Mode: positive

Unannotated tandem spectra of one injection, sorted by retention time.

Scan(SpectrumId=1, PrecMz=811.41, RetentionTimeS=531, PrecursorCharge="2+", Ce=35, mass_to_charge=[665.78,666.57,680.10,680.97,722.72,723.45,727.69,736.64,737.49,788.19,788.93,793.29,794.09,801.77,994.50,995.48,1065.43,1066.45,1164.53,1165.63,1166.69,1221.59,1222.56], RelativeIntensity=[5,10,41,7,10,3,4,100,13,17,6,7,4,6,3,3,6,4,13,11,2,6,3])

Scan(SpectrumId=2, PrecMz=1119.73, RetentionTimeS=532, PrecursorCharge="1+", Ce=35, mass_to_charge=[649.81,969.74,1076.89], RelativeIntensity=[22,55,100])

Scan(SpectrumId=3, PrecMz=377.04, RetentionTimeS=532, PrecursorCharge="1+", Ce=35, mass_to_charge=[307.98,308.97], RelativeIntensity=[31,100])

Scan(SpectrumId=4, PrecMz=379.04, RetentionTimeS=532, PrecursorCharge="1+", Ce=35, mass_to_charge=[309.93,310.93], RelativeIntensity=[31,100])

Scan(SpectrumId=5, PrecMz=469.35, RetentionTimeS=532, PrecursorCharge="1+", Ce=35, mass_to_charge=[172.88,228.37,241.94,270.44,275.43,293.30,295.29,301.29,344.99,353.30,357.45,365.28,371.26,376.99,389.25,395.87,407.57,410.04,413.35,422.46,423.15,425.33,435.63,440.84,441.78,450.88,452.34,460.98], RelativeIntensity=[13,19,22,23,42,29,75,12,26,20,33,17,84,15,36,60,12,64,23,50,100,91,12,58,24,89,29,63])

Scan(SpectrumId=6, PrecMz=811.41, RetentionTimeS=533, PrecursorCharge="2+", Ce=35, mass_to_charge=[308.23,666.06,666.80,679.81,680.47,681.42,722.67,723.45,728.13,736.77,787.80,788.52,793.29,794.05,802.10,994.38,995.59,1065.54,1066.46,1164.51,1165.50,1166.58,1221.57,1222.55,1223.60], RelativeIntensity=[2,12,3,18,34,3,10,3,3,100,6,16,7,5,4,2,2,6,4,14,10,4,4,4,2])

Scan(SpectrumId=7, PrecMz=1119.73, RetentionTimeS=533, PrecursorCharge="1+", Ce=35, mass_to_charge=[397.34,775.53,894.43,916.32,1020.24,1075.41,1103.92], RelativeIntensity=[46,23,8,18,100,50,24])

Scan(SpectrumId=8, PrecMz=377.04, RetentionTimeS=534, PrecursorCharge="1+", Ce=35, mass_to_charge=[307.95,308.96], RelativeIntensity=[30,100])

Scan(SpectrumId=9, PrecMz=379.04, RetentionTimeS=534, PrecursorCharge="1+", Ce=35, mass_to_charge=[310.04,310.97], RelativeIntensity=[36,100])

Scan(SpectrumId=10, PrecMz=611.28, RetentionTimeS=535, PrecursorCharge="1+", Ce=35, mass_to_charge=[174.22,195.15,196.24,224.18,236.09,237.21,337.27,365.23,366.20,367.15,368.13,369.16,370.28,397.28,398.28,399.33,435.16,436.19,437.14,438.25,448.19,449.23,450.26,578.27,579.27,592.30,593.25], RelativeIntensity=[3,15,8,2,5,6,2,6,14,5,6,9,3,47,99,29,3,6,13,5,45,100,30,30,16,3,6])

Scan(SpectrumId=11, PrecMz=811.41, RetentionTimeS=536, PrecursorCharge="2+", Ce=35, mass_to_charge=[308.34,666.19,667.11,680.19,680.93,722.25,723.10,727.91,736.77,737.46,780.28,788.48,793.50,794.42,801.87,802.51,994.39,995.46,1065.48,1066.61,1164.60,1165.54,1166.53,1221.45,1222.73,1223.65,1359.63], RelativeIntensity=[2,11,4,47,17,3,14,5,100,31,3,23,12,2,3,2,2,2,6,6,11,15,7,3,6,3,3])

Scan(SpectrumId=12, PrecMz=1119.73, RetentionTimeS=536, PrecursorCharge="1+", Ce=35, mass_to_charge=[371.18,609.14], RelativeIntensity=[31,100])

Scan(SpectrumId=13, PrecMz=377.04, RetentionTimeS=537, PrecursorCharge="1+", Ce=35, mass_to_charge=[307.98,309.04], RelativeIntensity=[31,100])

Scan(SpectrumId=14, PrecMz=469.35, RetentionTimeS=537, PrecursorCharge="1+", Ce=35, mass_to_charge=[211.07,235.31,291.16,304.07,335.15,356.10,370.74,373.06,377.08,390.01,394.20,414.13,422.98,437.43,443.26,450.81,451.71,457.15], RelativeIntensity=[25,35,32,16,7,75,61,8,12,14,27,16,21,20,20,100,44,88])

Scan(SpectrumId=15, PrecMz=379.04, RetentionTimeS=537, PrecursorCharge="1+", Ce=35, mass_to_charge=[310.04,310.98], RelativeIntensity=[38,100])

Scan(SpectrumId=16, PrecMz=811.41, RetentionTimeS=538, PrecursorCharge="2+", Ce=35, mass_to_charge=[439.17,666.14,666.96,680.14,681.00,722.36,723.12,727.71,728.47,736.67,737.45,788.19,789.05,793.09,793.93,802.03,994.57,1065.50,1066.46,1164.51,1165.56,1166.55,1221.57,1222.54,1223.69], RelativeIntensity=[2,16,3,48,12,5,10,3,2,100,21,19,4,7,5,4,3,5,4,13,11,3,6,6,2])

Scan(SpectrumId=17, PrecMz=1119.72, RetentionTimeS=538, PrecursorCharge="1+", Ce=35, mass_to_charge=[340.11,515.48,868.06,888.03,1044.83,1091.67], RelativeIntensity=[24,55,58,15,100,32])

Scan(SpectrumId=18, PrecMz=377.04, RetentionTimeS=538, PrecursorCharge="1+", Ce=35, mass_to_charge=[307.98,308.99], RelativeIntensity=[29,100])

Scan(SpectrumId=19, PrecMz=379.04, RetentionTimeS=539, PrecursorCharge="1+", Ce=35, mass_to_charge=[310.02,310.99], RelativeIntensity=[33,100])

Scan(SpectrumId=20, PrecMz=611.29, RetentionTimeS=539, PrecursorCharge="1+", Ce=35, mass_to_charge=[195.08,196.17,236.12,237.21,365.37,366.27,367.24,368.21,369.18,397.26,398.28,399.27,435.20,436.18,437.14,438.24,448.21,449.19,450.23,578.24,579.38,592.23,593.32], RelativeIntensity=[14,6,5,4,6,11,3,5,11,44,98,15,3,5,13,3,49,100,18,32,8,4,5])

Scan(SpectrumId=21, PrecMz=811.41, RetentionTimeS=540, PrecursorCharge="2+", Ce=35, mass_to_charge=[308.30,456.24,666.36,671.89,679.92,680.56,681.33,722.74,723.51,728.12,729.03,736.71,737.51,788.27,789.01,793.59,794.51,801.69,994.53,995.47,1065.41,1066.49,1164.55,1165.52,1166.46,1221.56,1222.55,1223.58], RelativeIntensity=[3,2,15,3,26,34,3,14,5,6,2,100,28,20,5,11,3,3,4,3,5,8,8,14,6,5,8,2])

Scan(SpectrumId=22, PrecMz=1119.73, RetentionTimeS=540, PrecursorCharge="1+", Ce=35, mass_to_charge=[666.60,887.79,912.18,986.46,1009.73,1060.39], RelativeIntensity=[24,44,38,100,75,30])

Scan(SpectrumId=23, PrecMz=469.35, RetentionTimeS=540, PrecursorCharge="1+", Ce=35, mass_to_charge=[222.99,298.04,301.04,310.38,335.48,343.02,371.01,379.03,381.18,381.99,393.32,394.32,403.82,404.77,409.09,409.99,423.02,425.01,427.68,428.29,440.50,450.80,452.25,452.99,469.25], RelativeIntensity=[24,28,7,23,12,11,84,30,12,9,10,100,8,30,52,11,89,31,68,40,19,98,5,71,24])

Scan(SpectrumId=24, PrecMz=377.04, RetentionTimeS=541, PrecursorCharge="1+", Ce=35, mass_to_charge=[307.99,309.06], RelativeIntensity=[29,100])

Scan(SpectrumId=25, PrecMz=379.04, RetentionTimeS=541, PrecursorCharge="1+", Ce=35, mass_to_charge=[309.96,310.95], RelativeIntensity=[31,100])

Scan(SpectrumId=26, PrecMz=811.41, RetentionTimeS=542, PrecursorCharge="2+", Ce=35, mass_to_charge=[308.27,666.14,666.91,680.11,680.96,722.72,723.42,727.75,736.70,737.48,788.27,789.04,793.75,794.57,801.77,994.49,995.42,1065.54,1066.50,1164.52,1165.53,1166.57,1221.54,1222.50], RelativeIntensity=[3,13,4,43,9,14,3,4,100,27,18,8,9,2,4,4,2,4,6,10,14,4,4,4])

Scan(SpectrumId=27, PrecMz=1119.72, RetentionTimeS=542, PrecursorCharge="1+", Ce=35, mass_to_charge=[865.75,989.21], RelativeIntensity=[34,100])

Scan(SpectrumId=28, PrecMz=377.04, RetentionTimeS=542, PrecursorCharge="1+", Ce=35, mass_to_charge=[308.00,308.96], RelativeIntensity=[31,100])

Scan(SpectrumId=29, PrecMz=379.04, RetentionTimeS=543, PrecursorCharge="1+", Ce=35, mass_to_charge=[309.97,311.02], RelativeIntensity=[31,100])

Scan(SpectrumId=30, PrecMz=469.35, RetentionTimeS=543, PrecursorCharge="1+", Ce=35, mass_to_charge=[237.18,277.00,289.08,293.27,307.28,332.20,335.32,355.90,366.22,366.98,371.01,373.07,377.07,381.81,392.82,406.96,409.04,422.89,423.51,424.96,427.80,441.95,450.64,453.97], RelativeIntensity=[13,8,6,18,13,15,35,21,42,15,63,6,13,13,31,16,18,11,11,18,64,23,100,19])

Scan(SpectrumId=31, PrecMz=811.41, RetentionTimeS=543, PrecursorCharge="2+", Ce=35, mass_to_charge=[666.24,666.86,671.40,680.22,681.00,722.36,723.16,727.85,736.75,737.41,738.03,788.26,789.00,793.54,794.42,802.26,994.46,995.51,1065.47,1066.52,1067.54,1164.70,1165.63,1166.58,1221.61,1222.67,1223.58], RelativeIntensity=[11,2,3,47,13,2,11,4,100,31,5,16,9,8,3,5,4,4,2,8,3,12,16,6,5,6,2])

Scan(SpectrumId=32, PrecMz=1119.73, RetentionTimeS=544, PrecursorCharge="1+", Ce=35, mass_to_charge=[877.70,1101.78], RelativeIntensity=[70,100])

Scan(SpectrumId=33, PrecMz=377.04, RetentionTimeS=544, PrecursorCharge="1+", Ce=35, mass_to_charge=[308.05,308.99], RelativeIntensity=[40,100])

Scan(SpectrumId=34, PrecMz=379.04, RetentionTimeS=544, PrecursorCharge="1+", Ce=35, mass_to_charge=[309.98,310.97], RelativeIntensity=[31,100])

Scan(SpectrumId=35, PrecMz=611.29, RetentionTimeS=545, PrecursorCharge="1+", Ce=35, mass_to_charge=[195.14,196.14,224.20,236.16,237.17,365.26,366.22,367.22,368.20,369.23,397.30,398.25,399.23,435.26,436.21,437.26,448.30,449.24,450.21,578.24,579.35,592.29,593.25], RelativeIntensity=[14,6,2,6,3,7,13,3,5,10,45,100,14,2,7,12,41,95,17,33,7,3,4])

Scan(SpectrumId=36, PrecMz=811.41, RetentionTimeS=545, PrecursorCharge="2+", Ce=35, mass_to_charge=[456.29,665.77,666.43,679.84,680.49,722.72,727.78,728.52,736.60,737.47,788.12,789.01,792.74,793.66,801.78,994.43,995.50,1065.50,1066.52,1164.51,1165.64,1166.71,1221.54,1222.55,1223.46], RelativeIntensity=[2,5,10,21,28,12,4,2,100,20,16,4,3,7,4,3,2,6,5,15,10,4,5,3,2])

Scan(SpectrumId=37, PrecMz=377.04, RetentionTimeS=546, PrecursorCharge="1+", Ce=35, mass_to_charge=[308.01,308.98], RelativeIntensity=[31,100])

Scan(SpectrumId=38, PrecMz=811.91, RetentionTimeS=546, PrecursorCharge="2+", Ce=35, mass_to_charge=[308.23,666.24,667.03,680.00,680.61,681.56,722.79,723.45,728.15,736.78,737.54,788.37,789.04,793.66,794.65,801.84,802.46,994.50,995.53,1065.53,1066.50,1067.47,1164.54,1165.57,1166.60,1221.90,1222.69,1223.64], RelativeIntensity=[2,11,5,21,42,4,14,5,8,100,46,17,11,14,4,4,6,3,2,4,7,3,8,18,8,4,8,3])

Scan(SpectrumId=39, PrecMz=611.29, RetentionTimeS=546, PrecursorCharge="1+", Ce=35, mass_to_charge=[174.21,195.12,196.19,236.16,237.25,365.27,366.25,367.27,368.25,369.22,397.29,398.28,399.30,414.32,435.24,436.20,437.21,438.21,448.22,449.24,450.30,578.22,579.21,592.28,593.36], RelativeIntensity=[3,14,6,6,4,6,11,4,7,11,43,100,15,2,3,6,13,2,42,92,18,36,9,4,5])

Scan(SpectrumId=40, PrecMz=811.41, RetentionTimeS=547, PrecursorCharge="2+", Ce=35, mass_to_charge=[308.19,665.90,666.50,679.79,680.52,722.72,723.60,727.84,728.65,736.64,737.49,787.93,788.61,793.28,794.06,801.71,994.46,995.48,1065.46,1066.49,1164.56,1165.56,1166.63,1221.59,1222.62], RelativeIntensity=[2,5,8,19,38,13,3,5,2,100,23,9,14,6,4,3,5,3,6,5,14,10,4,5,7])

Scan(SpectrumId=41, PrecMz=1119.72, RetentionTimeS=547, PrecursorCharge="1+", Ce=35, mass_to_charge=[948.74,1101.89], RelativeIntensity=[50,100])

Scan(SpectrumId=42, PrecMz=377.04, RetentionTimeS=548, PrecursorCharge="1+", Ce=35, mass_to_charge=[308.00,309.00], RelativeIntensity=[29,100])

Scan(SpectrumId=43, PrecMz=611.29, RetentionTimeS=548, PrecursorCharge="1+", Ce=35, mass_to_charge=[174.17,195.08,196.11,236.11,237.14,337.30,349.18,354.23,365.28,366.27,367.17,368.17,369.17,397.33,398.31,399.28,435.43,436.29,437.14,438.28,448.23,449.19,450.14,578.26,579.28,592.26,593.29], RelativeIntensity=[3,16,7,8,4,2,3,2,7,10,3,6,10,48,96,20,3,8,13,3,42,100,23,34,8,4,4])

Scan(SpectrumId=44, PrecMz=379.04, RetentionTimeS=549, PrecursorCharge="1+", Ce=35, mass_to_charge=[310.14,311.02], RelativeIntensity=[40,100])

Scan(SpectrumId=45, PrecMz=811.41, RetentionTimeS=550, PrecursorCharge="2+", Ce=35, mass_to_charge=[308.28,456.19,665.79,666.54,671.32,679.78,680.47,681.52,722.71,723.56,727.72,728.62,736.62,737.47,788.12,788.94,793.19,793.97,801.76,994.41,995.47,1065.55,1066.50,1164.55,1165.60,1166.54,1221.63,1222.56], RelativeIntensity=[3,3,6,7,3,23,32,3,14,3,6,3,100,18,20,6,9,5,5,5,3,7,5,16,13,3,6,5])

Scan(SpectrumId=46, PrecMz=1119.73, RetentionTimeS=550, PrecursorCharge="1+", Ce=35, mass_to_charge=[987.74], RelativeIntensity=[100])

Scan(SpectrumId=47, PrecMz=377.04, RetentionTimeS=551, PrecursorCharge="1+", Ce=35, mass_to_charge=[308.02,309.08], RelativeIntensity=[32,100])

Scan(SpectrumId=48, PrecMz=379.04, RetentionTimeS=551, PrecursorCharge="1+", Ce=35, mass_to_charge=[310.00,310.97], RelativeIntensity=[30,100])

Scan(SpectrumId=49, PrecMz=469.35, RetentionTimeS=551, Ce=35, mass_to_charge=[219.09,235.06,294.87,333.72,354.03,366.17,368.86,370.89,386.01,389.02,409.18,422.97,427.59,439.16,449.08,453.38,455.06], RelativeIntensity=[15,100,17,23,39,17,45,65,7,29,11,90,20,9,38,52,11])

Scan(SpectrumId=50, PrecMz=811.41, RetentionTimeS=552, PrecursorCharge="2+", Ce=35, mass_to_charge=[308.34,666.10,666.99,680.18,680.95,681.87,722.66,723.34,728.05,736.26,736.98,788.29,789.04,793.52,801.60,802.34,994.31,995.39,1065.53,1066.49,1164.51,1165.49,1166.54,1221.67,1222.60,1223.60,1359.57], RelativeIntensity=[3,14,3,60,13,2,15,6,6,34,100,22,7,9,5,2,3,3,6,6,15,16,5,6,7,3,2])

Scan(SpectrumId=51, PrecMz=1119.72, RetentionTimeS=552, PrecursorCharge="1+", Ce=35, mass_to_charge=[663.07,1038.57], RelativeIntensity=[43,100])
